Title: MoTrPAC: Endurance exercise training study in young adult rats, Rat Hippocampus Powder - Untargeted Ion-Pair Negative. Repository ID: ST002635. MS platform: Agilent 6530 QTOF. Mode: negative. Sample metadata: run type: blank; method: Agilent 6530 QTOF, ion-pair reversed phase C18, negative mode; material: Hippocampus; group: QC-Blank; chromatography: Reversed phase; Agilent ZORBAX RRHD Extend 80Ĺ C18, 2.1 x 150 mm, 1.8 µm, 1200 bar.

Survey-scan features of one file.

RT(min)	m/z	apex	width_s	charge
6.34	494.935	1.6e3	11	-
6.34	358.966	1.3e3	11	-
6.34	806.928	1.2e3	21	-
6.34	726.925	1.2e3	20	-
6.34	784.900	8.0e2	8	-
6.36	782.913	1.5e3	18	-
6.36	552.901	1.4e3	24	-
6.36	623.977	1.3e3	35	-
6.36	614.979	1.3e3	9	-
6.36	541.974	9.7e2	20	-
6.36	435.958	8.5e2	8	-
6.38	802.872	9.9e2	6	-
6.38	586.939	9.9e2	17	-
6.38	712.862	7.9e2	9	-
6.39	544.923	1.5e3	10	-
6.39	686.973	1.3e3	24	-
6.39	230.870	9.5e2	11	-
6.39	552.918	8.4e2	9	-
6.41	378.905	1.7e3	23	-
6.41	611.144	1.3e3	18	-
6.41	666.936	1.2e3	10	-
6.41	654.892	1.2e3	9	-
6.41	740.926	1.1e3	8	-
6.41	684.940	1.1e3	11	-
6.41	217.854	1.0e3	11	-
6.41	513.954	7.5e2	13	-
6.43	212.947	1.2e3	9	-
6.43	396.875	1.1e3	28	-
6.43	500.105	1.0e3	19	-
6.43	780.952	1.0e3	8	-
6.43	455.011	8.5e2	5	-
6.44	588.981	1.9e3	26	-
6.44	502.940	1.5e3	10	-
6.44	610.901	1.3e3	20	-
6.44	450.920	9.0e2	6	-
6.44	631.027	8.3e2	31	-
6.46	746.966	1.8e3	15	-
6.46	564.971	1.6e3	21	-
6.46	376.966	1.2e3	10	-
6.46	648.967	1.2e3	13	-
